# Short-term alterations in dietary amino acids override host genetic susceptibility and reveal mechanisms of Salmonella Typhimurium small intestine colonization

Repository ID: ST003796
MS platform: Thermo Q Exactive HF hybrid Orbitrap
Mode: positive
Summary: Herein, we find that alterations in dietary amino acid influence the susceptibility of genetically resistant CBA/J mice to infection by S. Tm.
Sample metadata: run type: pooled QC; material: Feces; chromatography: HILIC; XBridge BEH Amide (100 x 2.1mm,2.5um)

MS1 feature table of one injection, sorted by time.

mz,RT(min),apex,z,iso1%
265.129,8.73,4.2e5,1,23
161.129,8.74,2.0e6,-,-
331.209,8.74,7.2e5,1,18
188.139,8.74,5.9e5,1,11
409.244,8.74,4.4e5,-,-
130.086,8.74,5.0e5,-,-
74.096,8.75,3.6e6,-,-
278.153,8.75,1.2e6,1,13
530.305,8.75,1.0e6,1,12
306.129,8.75,5.4e5,1,15
625.822,8.75,4.2e5,2,73
445.277,8.75,4.1e5,1,21
423.224,8.75,4.1e5,1,33
299.085,8.75,5.6e5,1,12
341.182,8.75,4.1e5,-,-
351.176,8.76,1.3e6,1,15
553.199,8.76,7.6e5,1,25
163.071,8.78,9.1e5,-,-
337.144,8.78,7.8e5,-,-
304.150,8.78,2.4e6,1,14
235.092,8.78,8.4e5,-,-
315.166,8.78,5.7e5,-,-
217.082,8.78,4.3e5,-,-
873.414,8.78,4.2e5,3,152
276.119,8.79,2.7e6,1,12
328.106,8.79,1.8e6,-,-
308.091,8.80,3.4e6,-,-
326.182,8.80,8.8e5,1,15
205.082,8.81,2.2e6,1,7
310.176,8.81,1.5e6,-,-
204.098,8.81,1.5e6,-,-
272.135,8.81,2.0e6,1,11
304.161,8.81,1.0e6,1,13
365.182,8.81,8.1e5,1,24
331.234,8.81,8.2e5,-,-
347.229,8.82,1.4e6,1,20
571.345,8.82,6.3e5,1,24
564.314,8.83,7.0e5,1,27
527.753,8.83,7.8e5,-,-
374.240,8.85,3.0e6,1,18
415.193,8.85,1.2e6,1,19
442.192,8.85,1.0e6,-,-
360.150,8.85,3.1e6,1,14
234.108,8.85,1.6e6,1,9
249.108,8.85,1.1e6,1,13
293.134,8.85,4.7e5,-,-
556.236,8.86,9.7e5,1,21
347.156,8.87,8.8e5,1,15
259.140,8.88,1.3e6,1,11
258.108,8.88,6.5e5,1,14
373.244,8.88,6.1e5,1,20
264.119,8.88,4.2e5,-,-
434.224,8.88,1.6e6,1,18
389.239,8.88,9.6e5,-,-
872.448,8.88,5.4e5,-,-
257.124,8.88,4.8e5,-,-
317.218,8.89,2.7e6,1,14
383.204,8.89,7.0e5,-,-
189.171,8.90,7.4e5,-,-
472.288,8.90,6.6e5,1,23
457.240,8.90,5.6e5,1,24
444.258,8.90,4.6e5,2,50
871.946,8.90,4.6e5,1,54
505.176,8.90,7.3e5,-,-
309.129,8.90,5.5e5,-,-
343.123,8.91,6.9e5,1,19
406.145,8.91,6.6e5,1,18
127.039,8.91,5.2e5,-,-
349.190,8.91,4.7e5,1,16
522.203,8.91,3.1e6,1,19
527.158,8.91,2.0e6,1,21
418.266,8.91,1.2e6,1,20
325.113,8.92,1.3e6,-,-
254.133,8.92,7.0e5,1,11
305.145,8.92,6.8e5,1,16
72.081,8.92,9.7e5,-,-
319.125,8.93,6.0e5,1,13
89.108,8.93,4.8e5,-,-
663.311,8.94,1.5e6,1,30
303.203,8.94,1.6e6,1,16
417.271,8.94,5.3e5,1,20
389.166,8.94,4.1e5,-,-
531.314,8.95,2.2e6,1,25
476.271,8.95,1.6e6,-,-
425.239,8.95,6.0e5,-,-
445.277,8.95,5.1e5,-,-
663.812,8.95,1.1e6,2,42
531.289,8.95,5.8e5,-,-
778.372,8.95,4.2e5,-,-
161.128,8.96,2.6e6,1,8
375.235,8.96,2.3e6,-,-
389.690,8.96,8.9e5,-,-
342.139,8.97,3.4e6,1,13
364.121,8.97,7.3e5,1,15
403.255,8.97,6.6e5,-,-
477.275,8.97,4.2e5,-,-
202.071,8.99,4.9e5,-,-
290.084,8.99,4.1e5,-,-
221.085,8.99,5.0e5,-,-
361.208,8.99,9.7e5,1,16
232.082,8.99,5.4e5,-,-
601.367,9.00,7.7e5,-,-
410.725,9.00,5.6e5,2,40
238.092,9.01,2.2e6,1,10
453.209,9.01,6.7e5,-,-
263.087,9.01,3.7e6,1,10
193.082,9.02,1.3e6,1,6
401.178,9.02,7.8e5,1,18
356.193,9.02,5.6e5,1,16
234.108,9.02,1.6e6,-,-
492.192,9.02,7.9e5,-,-
361.244,9.02,7.6e5,1,18
670.856,9.02,5.4e5,2,78
276.155,9.02,5.3e5,-,-
262.103,9.03,7.6e5,-,-
190.082,9.03,6.1e5,-,-
332.095,9.03,6.5e5,-,-
491.225,9.03,4.7e5,1,28
336.140,9.03,4.5e5,-,-
345.225,9.03,4.1e5,1,25
398.203,9.04,6.2e5,1,22
311.116,9.05,3.2e6,1,14
375.224,9.05,3.3e6,-,-
333.140,9.05,8.3e5,1,14
261.119,9.07,3.3e6,1,9
500.924,9.07,6.2e5,3,86
376.227,9.07,5.6e5,1,12
440.225,9.07,1.9e6,1,17
750.883,9.07,1.5e6,2,84
444.282,9.07,1.2e6,-,-
440.176,9.07,1.0e6,-,-
507.785,9.07,9.7e5,2,59
900.190,9.07,9.5e5,2,94
720.554,9.07,8.4e5,-,-
720.353,9.07,7.6e5,1,14
188.116,9.07,6.9e5,2,24
720.754,9.07,5.8e5,-,-
326.182,9.07,4.6e5,-,-
527.158,9.08,1.7e6,1,20
900.440,9.08,9.8e5,-,-
389.239,9.08,9.1e5,1,21
388.230,9.08,5.9e5,-,-
720.153,9.08,4.7e5,1,52
220.093,9.08,1.5e6,-,-
244.129,9.08,9.9e5,1,11
459.292,9.08,8.8e5,1,23
899.939,9.08,5.3e5,1,83
342.177,9.09,6.5e5,1,14
320.109,9.09,7.1e5,1,15
542.330,9.09,6.1e5,-,-
517.301,9.09,4.2e5,1,19
374.240,9.10,1.5e6,1,18
176.122,9.10,1.1e6,-,-
325.113,9.10,7.1e5,-,-
329.157,9.11,1.5e6,1,15
189.171,9.11,5.6e5,-,-
554.311,9.11,4.1e5,2,58
235.092,9.12,1.3e6,1,9
157.074,9.12,7.5e5,-,-
95.061,9.12,4.2e5,-,-
660.246,9.12,4.1e5,1,27
74.096,9.12,3.6e6,-,-
175.113,9.13,8.5e5,-,-
83.061,9.13,4.3e5,-,-
130.097,9.13,1.9e6,-,-
679.287,9.13,4.9e5,1,31
251.070,9.14,1.8e6,1,10
70.065,9.14,5.1e5,-,-
331.026,9.15,1.2e6,1,10
175.123,9.15,1.2e6,-,-
265.239,9.15,5.4e5,-,-
158.092,9.15,1.6e6,-,-
116.071,9.15,1.4e6,-,-
516.801,9.16,9.7e5,1,20
111.055,9.16,6.6e5,-,-
290.207,9.16,4.6e5,-,-
417.160,9.16,1.8e6,1,19
158.092,9.17,2.1e6,1,9
70.065,9.17,7.6e5,-,-
505.138,9.17,5.6e5,-,-
255.107,9.17,9.6e5,-,-
591.272,9.17,7.5e5,1,24
598.799,9.17,6.1e5,2,53
74.096,9.17,3.2e6,-,-
358.185,9.17,5.6e5,-,-
523.342,9.18,2.0e6,1,19
175.707,9.18,7.2e5,-,-
174.533,9.18,7.2e5,-,-
1016.009,9.18,4.3e5,-,-
130.098,9.19,3.7e6,-,-
292.114,9.19,8.8e5,1,11
697.454,9.19,8.3e5,1,26
260.172,9.19,1.1e6,-,-
70.065,9.19,7.3e5,-,-
400.145,9.19,7.1e5,1,23
197.101,9.20,6.8e5,-,-
389.696,9.20,5.0e5,2,43
175.109,9.21,5.0e5,-,-
130.098,9.22,2.2e6,-,-
175.124,9.22,1.5e6,1,6
175.125,9.23,6.5e5,1,13
433.204,9.23,5.1e5,1,20
175.128,9.23,4.3e5,-,-
265.195,9.23,5.6e5,2,32
347.177,9.24,6.9e5,-,-
110.071,9.25,2.8e6,-,-
543.398,9.25,5.2e5,1,29
220.093,9.26,5.3e5,-,-
414.236,9.26,4.4e5,3,74
618.320,9.27,5.3e5,1,31
276.119,9.27,2.1e6,1,11
333.213,9.27,1.5e6,-,-
343.209,9.27,5.8e5,1,17
74.096,9.28,3.3e6,-,-
374.240,9.28,3.2e6,1,18
315.203,9.28,5.8e5,-,-
467.218,9.28,4.3e5,1,16
568.284,9.29,6.4e5,1,26
786.878,9.29,4.5e5,2,67
466.214,9.30,2.6e6,-,-
360.224,9.30,2.4e6,-,-
272.704,9.30,7.5e5,-,-
373.219,9.30,5.8e5,1,16
235.093,9.30,2.0e6,1,12
176.123,9.30,1.9e6,-,-
733.362,9.31,4.4e5,1,42
247.104,9.31,9.1e5,1,9
278.123,9.31,4.5e5,-,-
329.193,9.31,2.2e6,-,-
279.210,9.31,1.1e6,2,26
323.128,9.31,5.4e5,1,15
461.272,9.32,7.9e5,-,-
323.145,9.32,1.2e6,1,13
360.150,9.32,4.2e5,-,-
301.151,9.33,1.3e6,1,14
663.854,9.33,4.8e5,2,69
244.166,9.34,2.2e6,-,-
129.102,9.34,1.2e6,-,-
623.314,9.34,4.3e5,-,-
417.187,9.35,7.4e5,1,22
869.472,9.35,6.1e5,-,-
827.990,9.35,5.7e5,1,45
435.240,9.36,3.1e6,2,41
184.073,9.36,2.3e6,-,-
234.181,9.36,8.5e5,1,14
501.303,9.36,1.7e6,1,24
147.110,9.37,2.4e6,-,-
426.246,9.37,5.1e5,-,-
246.181,9.38,1.5e6,1,11
249.072,9.39,7.6e5,-,-
828.492,9.39,5.6e5,-,-
129.102,9.39,3.4e6,1,8
148.110,9.39,1.3e6,1,7
293.218,9.39,9.6e5,-,-
347.229,9.39,4.7e5,-,-
637.542,9.40,9.2e5,1,31
169.095,9.40,4.1e5,-,-
74.096,9.41,3.2e6,-,-
400.718,9.41,4.3e5,-,-
174.135,9.41,1.6e6,-,-
637.793,9.41,1.4e6,2,40
638.044,9.41,1.0e6,-,-
849.721,9.42,1.7e6,3,124
118.086,9.42,8.5e5,-,-
349.135,9.42,5.2e5,1,19
328.187,9.42,3.0e6,1,14
350.119,9.42,9.1e5,1,16
398.178,9.42,6.6e5,1,19
844.507,9.42,5.5e5,1,45
378.114,9.42,4.4e5,-,-
643.359,9.42,4.4e5,2,71
515.319,9.43,6.3e5,1,24
422.757,9.44,2.2e6,2,42
375.224,9.44,1.0e6,1,20
406.212,9.44,9.0e5,1,16
319.125,9.45,4.5e5,-,-
74.096,9.45,3.3e6,-,-
432.245,9.45,4.4e5,-,-
408.209,9.46,5.5e5,-,-
403.193,9.46,5.9e5,1,16
475.738,9.46,5.0e5,2,51
301.187,9.47,3.3e6,1,15
133.097,9.47,3.1e6,1,6
148.116,9.47,2.1e6,-,-
133.097,9.48,3.1e6,-,-
116.071,9.48,2.6e6,1,6
262.103,9.48,2.4e6,-,-
285.119,9.48,3.3e6,-,-
521.239,9.48,9.5e5,-,-
374.215,9.48,7.6e5,-,-
115.087,9.48,6.3e5,-,-
461.272,9.49,1.1e6,1,20
651.281,9.50,1.1e6,-,-
614.304,9.50,4.9e5,2,54
286.123,9.50,4.3e5,-,-
345.213,9.51,1.9e6,-,-
479.605,9.51,6.3e5,3,89
465.209,9.51,5.3e5,-,-
434.237,9.51,4.8e5,-,-
221.077,9.51,3.1e6,-,-
299.135,9.51,1.2e6,1,17
361.208,9.52,1.5e6,-,-
97.029,9.52,1.1e6,-,-
557.293,9.52,7.3e5,2,53
718.903,9.52,7.1e5,2,71
247.154,9.52,4.1e5,-,-
431.261,9.52,1.1e6,-,-
317.193,9.52,1.1e6,1,15
725.245,9.52,6.9e5,1,29
298.151,9.52,6.5e5,-,-
546.325,9.52,6.3e5,-,-
329.193,9.52,6.1e5,1,14
391.146,9.52,5.3e5,-,-
472.244,9.53,5.2e5,2,40
373.219,9.53,4.8e5,-,-
360.150,9.53,2.1e6,-,-
85.029,9.53,1.9e6,-,-
387.198,9.53,6.2e5,1,19
487.287,9.53,6.1e5,-,-
203.103,9.53,4.5e5,-,-
416.214,9.54,1.4e6,1,21
307.102,9.54,4.1e5,-,-
85.029,9.55,2.3e6,1,6
184.073,9.55,1.5e6,-,-
145.050,9.55,1.2e6,-,-
193.113,9.55,6.5e5,-,-
247.140,9.55,2.0e6,1,13
97.029,9.55,1.9e6,1,6
127.039,9.55,1.4e6,-,-
487.166,9.55,8.0e5,1,26
528.162,9.55,7.6e5,-,-
376.146,9.55,4.1e5,1,27
1026.371,9.55,3.0e6,1,38
163.060,9.55,2.5e6,1,8
85.029,9.55,2.3e6,1,6
454.241,9.55,9.7e5,-,-
389.214,9.55,9.3e5,1,19
84.081,9.55,7.2e5,-,-
385.219,9.55,7.0e5,1,20
130.549,9.55,6.3e5,-,-
726.266,9.55,4.8e5,-,-
359.204,9.56,1.1e6,-,-
278.123,9.56,9.0e5,-,-
280.139,9.56,5.4e5,1,17
838.391,9.56,5.3e5,-,-
248.088,9.56,4.7e5,-,-
549.214,9.56,4.1e5,-,-
406.146,9.56,1.9e6,-,-
97.029,9.56,1.6e6,-,-
356.156,9.56,1.2e6,1,19
282.118,9.56,8.7e5,1,14
367.172,9.56,6.0e5,-,-
328.139,9.56,5.1e5,-,-
404.250,9.56,4.6e5,-,-
476.271,9.57,1.1e6,1,22
340.161,9.57,6.6e5,-,-
475.287,9.57,5.9e5,-,-
220.082,9.57,5.1e5,-,-
278.087,9.57,1.9e6,1,11
260.053,9.57,7.7e5,-,-
373.208,9.57,4.1e5,-,-
416.250,9.58,4.4e5,-,-
444.171,9.58,4.3e5,-,-
274.140,9.58,2.0e6,-,-
397.256,9.58,6.0e5,-,-
695.359,9.58,5.5e5,2,66
837.889,9.58,4.9e5,-,-
462.287,9.59,1.7e6,2,46
146.129,9.59,6.3e5,-,-
297.101,9.59,4.6e5,-,-
408.234,9.59,5.4e5,-,-
383.204,9.59,4.9e5,-,-
458.199,9.60,6.7e5,-,-
341.157,9.60,9.0e5,1,16
365.182,9.61,5.1e5,-,-
319.198,9.61,4.5e5,-,-
402.235,9.61,4.4e5,1,21
438.235,9.62,5.9e5,1,26
289.187,9.62,3.0e6,1,13
685.375,9.62,6.1e5,2,70
400.230,9.62,4.6e5,-,-
586.289,9.63,3.0e6,2,57
386.215,9.63,9.6e5,1,19
381.188,9.63,5.6e5,-,-
445.277,9.63,4.3e5,1,22
415.242,9.64,4.6e5,2,54
700.326,9.64,6.7e5,1,33
303.177,9.65,9.6e5,-,-
431.236,9.65,5.6e5,1,20
462.256,9.65,5.3e5,1,27
475.251,9.65,4.9e5,-,-
513.309,9.65,4.1e5,2,51
417.245,9.65,4.8e5,-,-
319.125,9.66,8.3e5,1,11
359.192,9.66,4.9e5,-,-
360.224,9.66,8.6e5,1,17
257.124,9.67,1.8e6,1,11
347.192,9.67,4.9e5,1,18
574.332,9.67,4.7e5,2,49
347.204,9.67,4.5e5,-,-
